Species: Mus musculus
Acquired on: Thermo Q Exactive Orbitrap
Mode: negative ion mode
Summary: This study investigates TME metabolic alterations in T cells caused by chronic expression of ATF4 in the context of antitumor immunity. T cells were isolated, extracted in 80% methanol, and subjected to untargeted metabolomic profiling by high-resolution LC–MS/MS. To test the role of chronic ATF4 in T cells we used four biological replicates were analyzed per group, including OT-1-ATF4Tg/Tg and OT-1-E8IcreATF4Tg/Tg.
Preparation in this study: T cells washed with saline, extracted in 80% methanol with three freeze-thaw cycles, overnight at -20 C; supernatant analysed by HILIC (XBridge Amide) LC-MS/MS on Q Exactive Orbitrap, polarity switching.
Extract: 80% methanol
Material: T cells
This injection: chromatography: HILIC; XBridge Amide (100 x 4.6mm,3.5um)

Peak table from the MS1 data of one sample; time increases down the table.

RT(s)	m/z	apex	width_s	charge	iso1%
245	89.0218	2.6e5	30	-	-
245	116.0676	1.2e5	15	-	-
245	163.0401	1.1e5	79	-	-
245	181.0506	9.9e4	45	-	-
245	130.0985	6.9e4	13	-	-
245	742.5416	5.2e4	27	-	-
245	159.0299	4.8e4	57	-	-
246	121.0366	3.2e5	54	-	-
246	121.0133	2.3e5	17	-	-
246	172.1059	1.4e5	28	-	-
246	195.1026	1.1e5	55	-	-
246	154.0622	5.5e4	112	-	-
248	129.9328	1.2e5	22	-	-
248	220.0097	1.1e5	51	-	-
248	221.0044	8.1e4	45	-	-
248	177.1132	7.2e4	40	-	-
248	143.9914	6.4e4	40	-	-
248	135.0503	6.4e4	28	-	-
248	847.6329	4.2e4	22	-	-
250	121.0145	2.3e5	30	-	-
250	863.5699	4.3e4	20	-	-
250	121.1010	4.2e4	34	-	-
250	291.0640	3.7e4	8	-	-
250	241.1809	3.7e4	13	-	-
250	233.1543	3.1e4	27	-	-
251	124.0403	3.0e5	10	-	-
251	169.0870	2.1e5	59	-	-
251	435.2696	5.6e4	22	-	-
251	207.0511	4.3e4	12	-	-
251	112.0153	3.6e4	17	-	-
251	283.0201	3.2e4	15	-	-
253	281.0220	4.1e5	47	-	-
253	130.0511	3.6e5	17	-	-
253	214.1448	1.4e5	30	-	-
253	130.0968	7.5e4	38	-	-
253	711.6278	5.8e4	22	-	-
253	196.0727	4.6e4	151	-	-
253	418.1194	4.1e4	13	-	-
253	243.0805	3.2e4	15	-	-
253	201.8021	3.1e4	15	-	-
253	143.0211	3.0e4	17	-	-
253	173.0453	3.0e4	17	-	-
255	197.8079	3.9e5	17	-	-
255	195.8107	3.2e5	17	-	-
255	162.9399	2.0e5	23	-	-
255	130.0472	1.9e5	66	-	-
255	199.8049	1.7e5	17	-	-
255	206.0070	1.4e5	30	-	-
255	221.9808	1.2e5	25	-	-
255	131.0927	1.0e5	13	-	-
255	356.1036	8.7e4	32	-	-
255	133.0755	8.5e4	32	-	-
255	116.0382	5.4e4	52	-	-
255	701.5362	4.6e4	15	-	-
255	254.9674	4.1e4	10	-	-
255	213.0890	3.8e4	65	-	-
256	121.0200	2.0e5	20	-	-
256	121.0534	7.1e4	24	-	-
256	124.0368	6.8e4	42	-	-
256	195.1138	6.3e4	33	-	-
256	227.0923	5.3e4	8	-	-
256	120.0216	5.0e4	41	-	-
256	205.1080	4.7e4	37	-	-
256	120.0667	4.2e4	25	-	-
256	279.0184	3.7e4	12	-	-
258	124.0402	3.1e5	7	-	-
258	202.1084	7.8e4	49	-	-
258	266.0513	7.5e4	49	-	-
258	473.2825	5.3e4	20	-	-
258	108.0454	4.3e4	76	-	-
260	130.0825	4.7e5	43	-	-
260	88.9360	2.0e5	17	-	-
260	119.9471	8.5e4	29	-	-
260	149.0471	8.3e4	71	-	-
260	150.0395	6.1e4	125	-	-
260	129.0508	5.3e4	43	-	-
260	158.0458	5.1e4	22	-	-
260	157.0982	4.6e4	32	-	-
260	206.0822	4.1e4	10	-	-
260	138.0297	3.5e4	17	-	-
261	121.0445	3.5e5	24	-	-
261	121.0212	1.9e5	47	-	-
261	135.9210	7.1e4	33	-	-
261	237.1342	7.0e4	30	-	-
261	145.0619	5.5e4	29	-	-
261	144.0302	4.5e4	15	-	-
261	156.0013	4.4e4	53	-	-
261	282.2520	3.2e4	15	-	-
261	199.0723	2.9e4	44	-	-
263	89.9959	8.1e4	14	-	-
263	121.0506	7.9e4	25	-	-
263	282.0255	6.9e4	52	-	-
263	193.0716	6.6e4	72	-	-
263	127.0148	5.6e4	115	-	-
263	143.0462	5.1e4	54	-	-
263	198.1135	4.1e4	133	-	-
263	189.0770	3.2e4	19	-	-
265	121.0457	1.9e5	19	-	-
265	116.0574	3.1e4	17	-	-
267	130.0826	4.2e5	69	-	-
267	142.0256	1.6e5	47	-	-
267	299.1499	7.3e4	51	-	-
267	146.1016	7.0e4	62	-	-
267	130.0710	6.8e4	31	-	-
267	175.0612	6.4e4	49	-	-
267	166.0508	4.4e4	14	-	-
267	131.2286	4.4e4	10	-	-
267	176.0929	4.1e4	60	-	-
267	228.0434	3.2e4	19	-	-
268	120.8885	3.2e5	12	-	-
268	120.8912	3.0e5	14	-	-
268	121.0400	1.6e5	41	-	-
268	120.7509	7.5e4	54	-	-
268	127.0010	6.0e4	19	-	-
268	291.0640	4.5e4	12	-	-
268	301.0095	4.0e4	37	-	-
270	130.0832	3.7e5	27	-	-
270	204.0358	8.7e4	52	-	-
270	233.0429	8.2e4	57	-	-
270	156.9976	5.9e4	46	-	-
270	115.9416	4.8e4	15	-	-
270	295.1399	4.5e4	136	-	-
270	182.0572	4.5e4	78	-	-
270	231.1346	3.8e4	17	-	-
270	91.0555	3.7e4	26	-	-
270	242.2206	3.6e4	83	-	-
270	135.0506	3.4e4	58	-	-
270	136.9913	3.3e4	14	-	-
272	192.0666	3.7e5	97	-	-
272	194.9620	2.0e5	46	-	-
272	178.9881	1.3e5	46	-	-
272	275.0899	9.6e4	30	-	-
272	209.0454	7.9e4	24	-	-
272	167.0350	7.9e4	140	-	-
272	136.0072	3.8e4	73	-	-
272	204.9907	3.6e4	10	-	-
272	124.0514	3.5e4	87	-	-
272	146.0902	3.1e4	17	-	-
273	162.0772	3.3e5	296	-	-
273	124.0403	3.2e5	12	-	-
273	130.1282	1.8e5	37	-	-
273	142.9172	7.8e4	38	-	-
273	196.9591	7.2e4	43	-	-
273	116.1061	4.5e4	7	-	-
273	179.0346	3.4e4	12	-	-
273	96.9875	3.3e4	31	-	-
273	126.9358	2.9e4	17	-	-
273	274.1198	2.7e4	12	-	-
275	121.0665	2.7e5	15	-	-
275	259.0641	7.5e4	54	-	-
275	249.0168	5.6e4	41	-	-
275	152.0353	4.2e4	71	-	-
275	94.0299	2.9e4	7	-	-
277	157.0506	2.2e5	54	-	-
277	217.0172	1.1e5	71	-	-
277	120.0667	5.9e4	22	-	-
277	127.0010	5.7e4	14	-	-
277	111.0088	4.8e4	134	-	-
277	156.0302	3.3e4	7	-	-
277	151.0235	3.3e4	26	-	-
279	140.9193	9.0e4	41	-	-
279	728.5627	6.7e4	39	-	-
279	77.0156	4.4e4	14	-	-
279	229.0980	3.4e4	10	-	-
280	110.8989	7.0e4	24	-	-
280	138.0309	3.8e4	19	-	-
280	206.0821	3.8e4	22	-	-
280	217.1194	3.6e4	9	-	-
282	116.0756	1.1e5	48	-	-
282	118.8982	3.5e4	32	-	-
282	130.9132	3.0e4	15	-	-
284	131.1112	2.9e4	19	-	-
284	173.0456	2.8e4	19	-	-
284	259.1171	2.6e4	10	-	-
285	80.9171	3.7e5	39	-	-
285	78.9191	3.2e5	38	-	-
285	124.0403	3.2e5	10	-	-
285	127.0401	2.1e5	48	-	-
285	496.2814	1.3e5	9	-	-
285	149.0648	5.7e4	154	-	-
285	119.0393	5.4e4	61	-	-
285	116.0576	3.0e4	24	-	-
287	141.0670	7.0e4	112	-	-
287	152.0645	3.8e4	66	-	-
287	128.9014	2.7e4	26	-	-
289	130.1278	1.6e5	15	-	-
289	240.1352	6.3e4	48	-	-
289	94.9251	3.9e4	24	-	-
289	112.0515	3.7e4	39	-	-
289	142.0411	3.4e4	58	-	-
289	282.2520	2.4e4	15	-	-
291	84.0094	4.0e4	46	-	-
291	157.0699	3.7e4	29	-	-
291	181.0983	3.2e4	19	-	-
291	180.0779	3.1e4	22	-	-
291	116.0435	2.6e4	19	-	-
292	129.9308	2.5e5	34	-	-
292	88.9361	1.9e5	34	-	-
292	217.0828	9.9e4	20	-	-
292	319.1300	7.1e4	68	-	-
292	66.0178	4.4e4	99	-	-
292	227.0923	3.7e4	22	-	-
292	274.1195	3.5e4	60	-	-
292	156.0303	3.4e4	19	-	-
294	130.2429	3.2e5	22	-	-
294	89.1127	2.3e5	22	-	-
294	116.0676	1.0e5	58	-	-
294	116.2029	9.6e4	36	-	-
294	119.1712	5.3e4	43	-	-
294	184.1342	2.7e4	19	-	-
296	120.8909	3.9e5	8	-	-
296	129.9329	2.2e5	8	-	-
296	88.9372	1.7e5	8	-	-
296	144.0302	4.2e4	20	-	-
296	129.2095	4.1e4	48	-	-
296	203.0824	3.8e4	29	-	-
296	131.2288	3.7e4	20	-	-
296	146.9832	2.6e4	14	-	-
297	88.0123	3.5e4	15	-	-
297	249.1354	3.2e4	49	-	-
297	207.0510	3.2e4	34	-	-
297	138.0560	3.1e4	38	-	-
297	227.1289	2.6e4	15	-	-
299	121.0259	4.7e5	22	-	-
299	243.0807	4.9e4	73	-	-
299	160.9114	4.9e4	97	-	-
299	169.9918	4.1e4	54	-	-
301	93.0094	5.4e4	70	-	-
301	179.0928	4.2e4	46	-	-
301	157.0982	4.2e4	88	-	-
301	139.9756	3.6e4	24	-	-
301	145.0407	3.5e4	112	-	-
301	155.1078	3.4e4	15	-	-
301	126.0388	3.4e4	24	-	-
301	197.1182	3.2e4	12	-	-
301	139.0398	3.1e4	14	-	-
302	130.0827	3.6e5	22	-	-
302	187.0013	9.2e4	139	-	-
302	234.1075	5.7e4	97	-	-
302	158.9117	4.7e4	87	-	-
302	267.0904	3.6e4	22	-	-
302	170.0822	3.6e4	100	-	-
302	225.0880	3.6e4	20	-	-
302	183.0663	2.9e4	15	-	-
304	121.0456	8.0e4	12	-	-
304	332.0591	4.5e4	65	-	-
304	115.0594	4.2e4	129	-	-
304	187.0513	3.6e4	59	-	-
304	199.1339	3.4e4	14	-	-
306	89.0473	1.2e5	49	-	-
306	112.0233	6.3e4	107	-	-
306	165.0192	2.9e4	19	-	-
306	103.0036	2.4e4	17	-	-
308	184.0727	6.6e4	65	-	-
308	187.0612	5.7e4	46	-	-
308	195.0774	2.7e4	20	-	-
309	166.0509	8.2e4	34	-	-
309	205.0727	5.6e4	86	-	-
309	191.1077	4.5e4	42	-	-
309	121.0489	4.2e4	10	-	-
309	144.0746	4.2e4	94	-	-
309	225.1132	3.3e4	12	-	-
309	838.5659	3.0e4	12	-	-
309	185.1546	2.9e4	10	-	-
309	329.1525	2.7e4	19	-	-
311	203.0924	3.9e5	63	-	-
311	248.9731	1.1e5	97	-	-
311	293.1757	7.3e4	31	-	-
311	128.0177	5.8e4	34	-	-
311	156.9975	5.7e4	15	-	-
311	265.0747	5.4e4	90	-	-
311	293.1253	4.2e4	63	-	-
311	328.1767	4.0e4	24	-	-
311	156.9842	3.5e4	19	-	-
311	178.0622	3.4e4	19	-	-
311	213.1496	3.0e4	24	-	-
311	786.5340	2.7e4	17	-	-
313	788.5498	2.2e5	19	1	50
313	861.5562	9.6e4	19	1	49
313	760.5190	7.9e4	20	1	39
313	885.5550	5.3e4	31	-	-
313	129.0508	5.0e4	42	-	-
313	205.1083	2.4e4	12	-	-
314	124.0403	3.0e5	90	-	-
314	130.0788	7.7e4	65	-	-
314	119.0304	7.7e4	63	-	-
314	116.1053	5.0e4	36	-	-
314	835.5374	4.0e4	17	-	-
314	175.0975	3.2e4	27	-	-
314	192.0877	3.1e4	49	-	-
316	85.0298	3.0e5	54	-	-
316	89.0220	2.6e5	42	-	-
316	89.0026	1.1e5	39	-	-
316	863.5708	7.8e4	22	1	66
316	211.0918	4.0e4	73	-	-
316	215.1286	3.3e4	36	-	-
316	181.0983	2.7e4	17	-	-
316	282.2519	2.5e4	15	-	-
318	121.0643	1.2e5	29	-	-
318	130.1261	1.2e5	27	-	-
318	130.0699	7.5e4	27	-	-
318	228.0643	4.8e4	65	-	-
318	62.0213	4.4e4	63	-	-
318	227.0823	3.7e4	39	-	-
318	156.0302	3.2e4	51	-	-
319	168.0666	1.7e5	39	-	-
319	285.1260	1.6e5	31	1	20
319	410.2219	4.1e4	15	-	-
319	220.8870	2.8e4	44	-	-
319	161.0356	2.7e4	17	-	-
321	184.9857	6.7e4	31	-	-
321	204.0957	5.5e4	58	-	-
321	204.0431	5.4e4	39	-	-
321	112.0516	3.2e4	31	-	-
321	225.0879	3.2e4	17	-	-
321	138.0308	3.1e4	10	-	-
321	116.0783	2.8e4	10	-	-
321	173.0720	2.7e4	22	-	-
323	130.2429	2.2e5	8	-	-
323	87.0454	2.0e5	49	-	-
323	89.1127	1.5e5	8	-	-
323	116.0678	1.1e5	48	-	-
323	227.1035	3.6e4	36	-	-
323	185.1547	3.1e4	44	-	-
325	116.9284	8.2e4	66	-	-
325	169.0118	6.7e4	31	-	-
325	208.0727	5.4e4	63	-	-
325	228.2048	3.5e4	32	-	-
325	267.2328	3.5e4	54	-	-
325	126.0390	3.0e4	46	-	-
326	200.1291	8.0e4	70	-	-
326	127.0012	6.7e4	48	-	-
326	115.9416	4.0e4	22	-	-
326	267.0904	3.6e4	32	-	-
330	120.0383	3.6e5	54	-	-
330	144.9674	4.2e4	29	-	-
330	181.0871	3.9e4	70	-	-
330	160.9412	3.6e4	31	-	-
330	282.2517	3.2e4	54	-	-
330	91.0554	2.9e4	15	-	-
330	132.9542	2.7e4	14	-	-
331	130.0511	3.6e5	41	-	-
331	116.0760	1.2e5	99	-	-
331	266.1607	9.4e4	48	-	-
331	130.1048	8.7e4	24	-	-
331	78.0350	3.7e4	53	-	-
331	169.0507	2.9e4	75	-	-
331	198.0537	2.8e4	15	-	-
333	156.9975	5.3e4	20	-	-
335	126.9360	2.8e4	27	-	-
335	129.7770	2.4e4	20	-	-
336	176.0928	4.5e4	61	-	-
336	271.2275	3.2e4	48	-	-
336	137.0436	2.5e4	56	-	-
338	242.1163	8.1e4	44	-	-
338	92.0116	6.1e4	37	-	-
338	94.0299	3.0e4	12	-	-
338	200.1402	2.4e4	17	-	-
340	130.0955	9.8e4	127	-	-
340	88.0123	8.1e4	53	-	-
340	89.0155	6.4e4	44	-	-
340	156.9976	5.4e4	36	-	-
340	158.9390	5.1e4	48	-	-
340	167.0825	3.3e4	14	-	-
340	263.0439	2.9e4	24	-	-
340	131.0543	2.7e4	19	-	-
340	116.0574	2.6e4	20	-	-
340	130.1070	2.5e4	14	-	-
340	203.0564	2.3e4	10	-	-
341	243.1599	1.2e5	39	-	-
341	127.0012	9.0e4	24	-	-
341	212.0906	4.1e4	63	-	-
341	97.0658	3.2e4	61	-	-
341	241.1807	2.7e4	37	-	-
343	161.0819	5.5e4	71	-	-
343	211.0587	5.3e4	27	-	-
343	129.0948	3.0e4	51	-	-
345	130.0823	4.1e5	58	-	-
345	116.0677	1.2e5	42	-	-
345	130.1034	1.0e5	37	-	-
345	129.0508	7.0e4	42	-	-
345	157.0699	3.6e4	66	-	-
345	143.0826	2.8e4	8	-	-
347	119.0309	6.9e4	58	-	-
347	184.0614	3.6e4	14	-	-
347	115.0037	3.1e4	20	-	-
347	332.0588	2.9e4	17	-	-
348	99.0086	9.8e4	24	-	-
348	227.0326	4.2e4	34	-	-
348	123.9020	4.1e4	82	-	-
348	169.9917	2.5e4	24	-	-
350	190.0544	2.8e5	34	-	-
350	89.0338	7.7e4	15	-	-
350	215.0325	3.6e4	29	-	-
350	72.9932	3.1e4	22	-	-
350	119.0406	3.0e4	53	-	-
350	118.0226	2.7e4	27	-	-
350	161.0356	2.4e4	27	-	-
352	130.0967	6.8e4	102	-	-
352	119.0171	5.6e4	78	-	-
